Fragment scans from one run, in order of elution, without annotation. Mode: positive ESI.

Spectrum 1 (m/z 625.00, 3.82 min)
      m/z      Int.
-------------------
   91.054         5
  115.054         9
  130.064        22
  132.081        11
  133.086         6
  142.066         5
  159.092        19
  166.123        11
  167.062         6
  170.060         8
  184.076         5
  185.072        10
  191.071         6
  227.082         7
  437.236       100
  438.239        19
  451.215         8
  453.210         7

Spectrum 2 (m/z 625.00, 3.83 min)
      m/z      Int.
-------------------
   84.045         5
   91.054         6
  100.112         4
  115.055         7
  118.065         4
  130.062        16
  132.081         6
  133.086         6
  159.092        11
  166.123        14
  170.060         5
  185.072         6
  191.071        10
  227.082         4
  437.236       100
  438.239        19
  451.215         7
  453.210         7

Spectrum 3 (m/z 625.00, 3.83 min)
      m/z      Int.
-------------------
   84.045         6
   91.054         7
  100.112         5
  115.054         5
  130.059        14
  132.081         4
  133.087         6
  159.092         6
  163.076         4
  166.123        17
  191.071        13
  233.027         4
  293.148         4
  437.236       100
  438.240        19
  451.215         8
  453.210         6
  512.319         5

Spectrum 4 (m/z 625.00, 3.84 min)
      m/z      Int.
-------------------
   84.044         7
   91.054         7
  100.112         5
  112.112         3
  115.054         4
  130.056        11
  133.087         5
  163.076         4
  166.123        19
  191.071        14
  233.027         5
  293.147         4
  423.090         4
  437.236       100
  438.239        19
  451.214         7
  453.210         7
  512.319         5

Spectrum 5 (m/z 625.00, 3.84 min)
      m/z      Int.
-------------------
   84.045         6
   91.054         6
  100.112         5
  115.054         3
  130.054         8
  133.086         5
  163.076         4
  166.123        18
  191.071        14
  233.027         5
  260.201         4
  293.146         4
  423.090         4
  437.235       100
  437.447         4
  438.239        19
  451.214         7
  453.209         7

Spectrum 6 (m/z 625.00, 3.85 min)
      m/z      Int.
-------------------
   84.045         4
   91.054         4
  100.112         3
  130.053         6
  133.086         5
  166.123        11
  191.071         9
  233.027         3
  260.201         3
  437.236       100
  437.447         4
  438.239        20
  439.241         3
  451.215         7
  453.209         7

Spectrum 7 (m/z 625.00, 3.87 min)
      m/z      Int.
-------------------
   84.045         8
   91.055         8
  100.112         6
  115.054         5
  118.065         4
  128.052         6
  130.056        13
  133.087         5
  135.081         5
  145.076         5
  166.123        21
  277.108         4
  293.146         5
  437.235       100
  438.239        19
  451.214        10
  453.209         7
  507.315         4

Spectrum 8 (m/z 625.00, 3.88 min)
      m/z      Int.
-------------------
   84.045        26
   91.054        18
  100.112        15
  115.054        11
  118.065        13
  120.081        10
  128.052        14
  130.055        37
  135.081        10
  145.076        12
  166.123        67
  269.149        11
  293.147        16
  337.137        13
  437.234       100
  438.238        19
  451.214        12
  507.314        12

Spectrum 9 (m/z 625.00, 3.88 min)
      m/z      Int.
-------------------
   84.045        37
   91.055        22
  100.112        22
  118.065        14
  120.081        14
  128.052        16
  130.054        49
  145.076        14
  152.035        12
  166.123       100
  167.126        12
  183.149        14
  194.043        13
  269.149        15
  293.147        24
  337.137        22
  437.229        46
  507.315        16

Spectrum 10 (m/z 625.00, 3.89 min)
      m/z      Int.
-------------------
   84.045        39
   91.054        20
  100.112        22
  120.081        11
  128.050        11
  130.053        46
  145.076        13
  152.034        12
  166.123       100
  167.125        11
  183.149        15
  192.102        13
  194.043        13
  269.149        15
  293.147        24
  337.137        23
  437.208        20
  507.315        16

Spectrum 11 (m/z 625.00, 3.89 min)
      m/z      Int.
-------------------
   84.045        37
   91.054        23
  100.112        23
  120.081        13
  128.051        17
  130.052        45
  145.076        16
  152.035        12
  166.123       100
  167.126        12
  183.149        14
  192.102        18
  194.043        13
  269.149        15
  293.147        23
  337.137        22
  437.201        22
  507.314        19

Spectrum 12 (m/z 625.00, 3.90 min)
      m/z      Int.
-------------------
   77.039        13
   84.045        37
   91.054        36
  100.112        25
  120.081        15
  128.051        25
  130.052        45
  145.076        22
  166.123       100
  183.150        16
  192.102        33
  194.043        14
  269.148        15
  293.147        23
  337.138        21
  437.201        33
  507.315        34
  521.257        17

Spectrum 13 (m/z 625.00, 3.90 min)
      m/z      Int.
-------------------
   77.039        23
   84.045        42
   91.054        72
  100.112        34
  115.054        23
  120.081        29
  128.051        44
  130.053        57
  145.076        42
  150.091        30
  166.123       100
  170.118        23
  192.102        67
  293.148        26
  437.200        60
  507.315        75
  521.257        41
  619.416        24

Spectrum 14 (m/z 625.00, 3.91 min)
      m/z      Int.
-------------------
   84.045        22
   91.055        68
  100.112        23
  115.054        20
  120.081        22
  128.051        37
  143.061        25
  145.076        35
  150.091        31
  166.123        47
  170.117        25
  192.102        76
  395.216        22
  437.201        64
  507.316       100
  508.317        23
  521.257        46
  619.416        27

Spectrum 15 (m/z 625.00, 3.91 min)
      m/z      Int.
-------------------
   91.055        52
  100.112        15
  109.101        17
  115.054        16
  120.082        15
  128.054        26
  143.062        21
  145.077        24
  150.091        25
  165.071        16
  170.117        18
  192.102        62
  395.216        18
  437.200        39
  507.315       100
  508.318        24
  521.257        36
  619.415        24

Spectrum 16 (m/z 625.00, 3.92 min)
      m/z      Int.
-------------------
   91.054        48
  100.112        14
  115.054        14
  128.054        17
  143.061        15
  145.075        14
  149.085        14
  150.091        23
  165.069        14
  170.117        17
  184.134        14
  192.102        56
  395.215        19
  437.199        18
  507.315       100
  508.318        25
  521.256        32
  619.415        22

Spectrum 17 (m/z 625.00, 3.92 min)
      m/z      Int.
-------------------
   91.054        66
  100.112        16
  109.101        13
  112.112        14
  115.054        16
  148.075        15
  150.092        21
  165.070        21
  170.117        16
  184.133        16
  192.102        52
  274.180        16
  392.173        14
  395.215        28
  507.315       100
  508.317        25
  521.257        35
  619.415        23

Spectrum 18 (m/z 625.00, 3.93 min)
      m/z      Int.
-------------------
   91.055        91
  100.112        18
  112.113        16
  115.054        19
  128.059        18
  148.075        16
  150.092        20
  165.070        26
  170.118        18
  184.134        20
  192.102        43
  274.182        20
  395.215        44
  507.316       100
  508.318        26
  521.257        38
  584.439        19
  619.416        35

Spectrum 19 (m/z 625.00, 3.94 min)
      m/z      Int.
-------------------
   85.029        18
   91.054       100
  100.112        20
  109.101        18
  112.112        20
  115.054        21
  165.070        29
  170.118        22
  184.133        23
  192.102        29
  216.066        19
  274.180        23
  395.216        55
  507.315        99
  508.318        24
  521.257        46
  584.438        23
  619.415        55

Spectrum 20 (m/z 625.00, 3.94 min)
      m/z      Int.
-------------------
   91.055        84
  100.112        21
  109.101        24
  112.112        18
  115.054        20
  165.070        25
  170.118        28
  184.133        25
  216.066        31
  270.206        19
  274.180        29
  347.168        19
  395.215        50
  507.315       100
  508.317        23
  521.258        54
  584.438        20
  619.415        62

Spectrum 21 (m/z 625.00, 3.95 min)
      m/z      Int.
-------------------
   85.029        19
   91.055        55
  100.113        22
  109.101        33
  112.112        18
  115.055        20
  170.118        42
  184.133        28
  216.066        32
  270.207        27
  274.181        36
  347.169        20
  395.215        38
  507.315       100
  508.318        24
  521.258        65
  619.416        56
  620.419        17

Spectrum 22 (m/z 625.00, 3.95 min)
      m/z      Int.
-------------------
   85.029        25
   91.054        36
  100.112        24
  109.101        37
  112.113        18
  115.054        18
  170.118        47
  184.133        32
  216.066        26
  270.207        30
  274.181        38
  333.188        19
  347.168        19
  395.215        25
  507.316       100
  508.319        24
  521.257        66
  619.416        44

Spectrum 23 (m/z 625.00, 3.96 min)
      m/z      Int.
-------------------
   85.029        21
   91.054        25
  100.112        20
  109.101        25
  112.112        15
  115.054        13
  170.118        32
  184.133        31
  270.206        21
  274.180        22
  333.188        21
  347.168        16
  395.215        15
  491.164        13
  507.315       100
  508.318        27
  521.257        49
  619.415        35

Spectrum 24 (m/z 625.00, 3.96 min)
      m/z      Int.
-------------------
   85.029        18
   91.054        20
  100.112        18
  109.101        13
  112.112        12
  115.054        11
  170.118        18
  184.133        23
  270.206        11
  274.180        11
  333.188        22
  347.168        14
  395.215        13
  491.165        11
  507.315       100
  508.318        26
  521.256        29
  619.415        32

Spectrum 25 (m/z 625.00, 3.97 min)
      m/z      Int.
-------------------
   85.029        12
   91.054        17
  100.112        12
  112.113        10
  115.055        11
  184.133        14
  191.075        10
  333.189        20
  347.168        15
  391.194         8
  395.215        14
  491.164        12
  495.241         9
  507.315       100
  508.318        25
  521.256        13
  619.415        29
  620.418         9

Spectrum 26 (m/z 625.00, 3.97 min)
      m/z      Int.
-------------------
   91.055        16
  100.112         8
  112.113        10
  115.054        10
  184.133         9
  191.076        11
  333.189        19
  347.168        19
  364.211         9
  391.193         9
  395.215        18
  481.260        15
  491.163        15
  495.242        11
  507.315       100
  508.318        24
  619.415        24
  620.418         8

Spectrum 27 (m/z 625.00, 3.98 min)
      m/z      Int.
-------------------
   91.054        16
  112.112        12
  114.092         8
  115.054        10
  191.076        15
  333.188        22
  347.168        25
  364.211         9
  391.193        12
  395.215        20
  429.164         8
  481.261        36
  482.264         8
  491.164        25
  495.241        15
  507.315       100
  508.318        25
  619.414        22

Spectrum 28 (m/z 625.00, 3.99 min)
      m/z      Int.
-------------------
   91.055        19
  112.112        14
  115.055        12
  130.066         9
  131.085         9
  191.078        22
  333.189        31
  347.168        32
  391.194        16
  395.216        25
  429.164        13
  481.262        87
  482.265        19
  491.164        41
  495.241        22
  507.315       100
  508.318        25
  619.415        22

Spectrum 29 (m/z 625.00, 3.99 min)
      m/z      Int.
-------------------
   91.054        12
  112.112         8
  115.054         9
  191.078        17
  307.129         7
  333.188        27
  347.167        16
  391.193        11
  395.215        18
  429.163        12
  481.262       100
  482.265        21
  491.163        35
  495.240        18
  497.237         8
  507.314        58
  508.317        14
  619.414        15

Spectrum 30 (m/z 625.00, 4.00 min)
      m/z      Int.
-------------------
   91.054         9
  112.112         6
  115.054         7
  191.078        13
  333.188        21
  347.168         9
  391.193         7
  395.215        11
  429.163         9
  481.262       100
  482.265        20
  491.164        27
  492.167         6
  495.241        13
  497.237         8
  507.315        44
  508.318        12
  619.415        12

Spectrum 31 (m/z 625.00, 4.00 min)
      m/z      Int.
-------------------
   91.055         7
  112.112         5
  115.054         6
  118.065         5
  133.088         5
  191.078        10
  333.188        13
  391.193         5
  395.215         5
  429.164         8
  481.262       100
  482.265        20
  491.164        21
  495.241        10
  497.236         8
  507.315        50
  508.318        12
  619.415        12

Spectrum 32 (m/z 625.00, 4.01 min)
      m/z      Int.
-------------------
   91.054         7
  112.112         4
  115.054         6
  118.065         5
  133.088         4
  161.061         4
  191.077         8
  255.066         4
  333.188         7
  429.164         7
  481.262       100
  482.265        21
  491.164        18
  495.241         8
  497.236         8
  507.315        52
  508.318        13
  619.415        12

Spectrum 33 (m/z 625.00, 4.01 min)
      m/z      Int.
-------------------
   91.054         6
  115.055         5
  133.087         4
  181.065         4
  191.077         7
  255.066         5
  333.188         4
  363.199         4
  429.164         6
  481.262       100
  482.266        20
  483.268         4
  491.163        16
  495.241         8
  497.236         8
  507.315        43
  508.318        11
  619.415        11

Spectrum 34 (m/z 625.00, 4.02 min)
      m/z      Int.
-------------------
   91.054         5
  115.054         4
  133.086         4
  181.066         4
  191.077         7
  253.051         4
  255.065         5
  347.168         4
  429.164         5
  481.262       100
  482.266        20
  483.268         4
  491.163        15
  495.241         7
  497.236         8
  507.315        35
  508.318         9
  619.415        12

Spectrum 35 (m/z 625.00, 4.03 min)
      m/z      Int.
-------------------
   91.054         5
  133.087         4
  191.078         7
  253.050         4
  255.066         5
  347.168         4
  391.194         4
  429.163         5
  481.262       100
  482.265        20
  483.267         4
  491.164        14
  495.241         7
  497.236         8
  507.315        30
  508.318         8
  619.415        12
  620.418         4

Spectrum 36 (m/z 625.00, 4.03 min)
      m/z      Int.
-------------------
   91.054         5
  133.073         4
  161.060         4
  191.079         7
  333.188         4
  336.224         4
  391.192         6
  429.162         5
  481.261       100
  482.265        21
  483.266         4
  491.163        13
  495.240         7
  497.235         8
  507.315        30
  508.317         7
  619.414        12
  620.418         4

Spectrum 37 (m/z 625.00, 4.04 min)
      m/z      Int.
-------------------
   91.054         4
  133.075         4
  161.060         3
  191.079         5
  333.188         4
  336.226         4
  391.194         5
  429.164         4
  481.261       100
  481.483         3
  482.265        21
  483.267         4
  491.163        11
  495.240         5
  497.236         8
  507.315        21
  508.318         5
  619.414        11

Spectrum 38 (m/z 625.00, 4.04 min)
      m/z      Int.
-------------------
   89.060         4
  133.075         5
  133.087         5
  191.079         7
  321.096         5
  336.226         4
  377.214         4
  429.163         6
  459.279         4
  481.262       100
  482.265        16
  483.273         5
  491.163        15
  495.240         7
  497.236        14
  507.315        19
  508.317         4
  619.414        12

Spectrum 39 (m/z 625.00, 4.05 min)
      m/z      Int.
-------------------
  133.076         4
  133.088         3
  191.080         6
  307.129         4
  429.163         5
  459.280         3
  481.262       100
  482.264        15
  483.268         3
  491.163        14
  492.166         3
  495.241         7
  497.236        10
  507.315        10
  619.415         6

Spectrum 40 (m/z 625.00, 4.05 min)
      m/z      Int.
-------------------
  191.081         5
  307.129         3
  429.163         5
  481.262       100
  482.266        17
  491.163        14
  495.241         7
  497.236         7
  507.315         9
  619.415         4

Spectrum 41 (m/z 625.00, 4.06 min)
      m/z      Int.
-------------------
   91.054         4
  130.052         6
  166.123         4
  191.080         9
  293.147         7
  307.129         6
  325.139         4
  336.225         4
  429.163         8
  481.261       100
  482.265        20
  491.163        23
  492.167         5
  495.240        12
  497.236         9
  507.315        21
  508.318         5
  619.414         7

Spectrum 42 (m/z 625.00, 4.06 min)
      m/z      Int.
-------------------
   84.045         8
   91.054        10
  100.112         9
  130.052        16
  166.123        10
  191.079        12
  293.147        19
  307.129         7
  336.226         9
  429.163        11
  481.261       100
  482.264        20
  491.163        30
  495.240        14
  497.236         9
  507.315        52
  508.318        13
  619.414        14

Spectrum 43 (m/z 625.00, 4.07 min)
      m/z      Int.
-------------------
   83.086        11
   84.044        19
   91.054        20
  100.112        17
  122.096        12
  130.051        36
  166.123        25
  191.077        18
  194.043        17
  293.147        52
  336.225        22
  481.257        90
  482.263        17
  491.163        32
  495.239        15
  507.315       100
  508.318        24
  619.413        31

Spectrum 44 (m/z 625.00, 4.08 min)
      m/z      Int.
-------------------
   84.045        31
   91.054        30
  100.112        29
  114.092        17
  130.052        56
  166.123        38
  191.075        17
  194.043        26
  199.076        19
  293.147        82
  336.226        57
  481.237        50
  481.261        27
  491.164        18
  507.315       100
  508.318        26
  565.283        23
  619.414        46

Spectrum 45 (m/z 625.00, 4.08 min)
      m/z      Int.
-------------------
   83.086        20
   84.045        34
   91.054        35
  100.112        32
  103.055        17
  114.092        22
  127.072        19
  130.051        65
  166.123        48
  183.149        18
  194.043        34
  199.076        22
  293.147       100
  336.225        85
  481.229        46
  507.315        58
  565.282        30
  619.414        46

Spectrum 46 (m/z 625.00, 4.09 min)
      m/z      Int.
-------------------
   83.086        17
   84.045        36
   91.054        32
  100.113        36
  103.055        16
  114.091        18
  118.065        17
  127.072        22
  130.051        64
  166.123        48
  183.149        17
  194.043        34
  293.147       100
  336.226        82
  481.227        40
  507.314        19
  565.283        31
  619.414        33

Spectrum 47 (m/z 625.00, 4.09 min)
      m/z      Int.
-------------------
   84.045        36
   91.054        28
  100.112        32
  103.055        12
  118.065        15
  127.073        21
  130.051        62
  131.051        14
  166.123        44
  183.150        18
  194.043        32
  212.129        14
  293.147       100
  294.150        16
  336.226        44
  481.227        36
  565.283        27
  619.414        20

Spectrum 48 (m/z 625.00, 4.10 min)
      m/z      Int.
-------------------
   84.045        32
   91.054        24
  100.112        30
  118.065        15
  127.072        22
  130.051        59
  131.050        14
  166.123        42
  183.149        17
  194.042        31
  211.144        12
  212.129        16
  293.147       100
  294.150        14
  336.225        20
  481.226        29
  565.283        23
  619.413        13

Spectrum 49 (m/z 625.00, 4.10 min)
      m/z      Int.
-------------------
   84.044        32
   91.054        27
  100.112        30
  103.054        13
  118.065        14
  127.072        25
  130.051        60
  131.051        16
  166.123        41
  183.149        18
  194.042        29
  212.129        15
  293.147       100
  294.150        15
  336.226        11
  481.225        32
  565.282        25
  619.413        17

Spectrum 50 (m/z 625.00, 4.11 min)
      m/z      Int.
-------------------
   84.045        33
   91.054        33
  100.112        35
  103.054        20
  112.112        16
  115.055        17
  118.065        17
  127.073        28
  130.052        65
  131.050        21
  166.123        43
  183.149        17
  194.043        30
  212.129        16
  293.147       100
  481.226        46
  565.284        39
  619.415        42

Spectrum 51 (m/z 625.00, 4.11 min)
      m/z      Int.
-------------------
   84.045        32
   91.054        46
  100.112        37
  103.055        34
  112.112        27
  115.054        27
  127.073        26
  130.052        57
  131.050        33
  166.123        42
  194.043        25
  293.147        83
  481.225        79
  494.283        24
  565.282        62
  606.384        25
  619.414       100
  620.416        34

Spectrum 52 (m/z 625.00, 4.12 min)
      m/z      Int.
-------------------
   77.039        23
   91.054        39
  100.112        26
  103.055        34
  112.112        26
  115.054        30
  120.081        25
  128.062        23
  130.050        22
  131.050        34
  293.146        37
  308.222        25
  391.195        25
  481.226        81
  494.283        25
  565.283        74
  619.415       100
  620.416        34

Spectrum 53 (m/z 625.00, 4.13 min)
      m/z      Int.
-------------------
   77.039        25
   91.054        37
  100.112        24
  103.054        32
  112.112        28
  115.054        30
  120.081        24
  131.050        33
  308.222        25
  391.193        23
  475.325        22
  481.226        65
  494.283        24
  565.283       100
  566.288        28
  606.383        26
  619.414        74
  620.415        23

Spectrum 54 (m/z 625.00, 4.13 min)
      m/z      Int.
-------------------
   77.039        18
   91.054        27
  100.112        18
  103.054        32
  105.070        15
  112.112        22
  115.054        25
  120.081        21
  128.061        19
  131.050        29
  184.073        16
  308.222        20
  475.325        17
  481.226        32
  565.283       100
  566.289        27
  606.384        24
  619.414        33

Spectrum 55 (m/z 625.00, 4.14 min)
      m/z      Int.
-------------------
   77.039        25
   91.054        34
  100.112        23
  103.054        44
  105.070        18
  112.112        25
  115.055        29
  120.081        21
  128.061        22
  131.050        46
  184.073        20
  308.222        23
  475.326        24
  481.227        20
  565.283       100
  566.288        26
  606.383        32
  619.412        18

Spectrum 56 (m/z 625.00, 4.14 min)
      m/z      Int.
-------------------
   77.039        52
   91.054        57
  103.054       100
  105.070        34
  112.112        37
  115.054        51
  120.081        35
  128.062        42
  131.050       100
  135.082        32
  184.074        35
  265.042        32
  282.077        36
  308.223        41
  374.070        40
  475.325        57
  565.283        99
  606.383        55

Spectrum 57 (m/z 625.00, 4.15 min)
      m/z      Int.
-------------------
   77.039        46
   91.054        42
  103.054       100
  112.112        28
  115.055        41
  120.081        27
  128.062        31
  131.050        99
  241.050        34
  265.041        29
  268.062        28
  282.077        36
  308.222        31
  374.070        41
  431.093        27
  475.325        55
  565.283        38
  606.383        42

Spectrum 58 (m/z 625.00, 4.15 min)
      m/z      Int.
-------------------
   77.039        52
   91.054        39
  103.054        98
  112.112        26
  115.055        37
  121.029        28
  128.062        29
  131.049       100
  135.082        27
  241.050        40
  268.060        34
  282.076        33
  308.222        41
  374.070        39
  431.091        32
  475.325        48
  525.286        31
  606.384        38

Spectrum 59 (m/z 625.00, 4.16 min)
      m/z      Int.
-------------------
   77.039        49
   91.054        49
  103.054        93
  105.070        31
  115.054        46
  121.029        44
  123.082        32
  128.062        41
  131.050       100
  241.051        42
  268.061        37
  290.211        33
  308.222        76
  431.091        39
  475.325        36
  525.287        95
  539.266        35
  606.383        33

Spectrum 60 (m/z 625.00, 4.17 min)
      m/z      Int.
-------------------
   77.039        17
   91.054        22
  103.055        33
  105.070        14
  112.112        14
  115.054        24
  121.029        22
  123.081        16
  128.062        18
  131.050        33
  135.081        15
  241.050        14
  290.212        21
  308.222        48
  525.288       100
  526.291        24
  539.267        23
  606.383        14

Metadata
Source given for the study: cover crops
Method: UPLC T3 column, positive mode, Q-TOF DIA
Setting: hydroponic
Material: root exudate
Study: CoverCrop RootExudates LCMS/MS DIA
Repository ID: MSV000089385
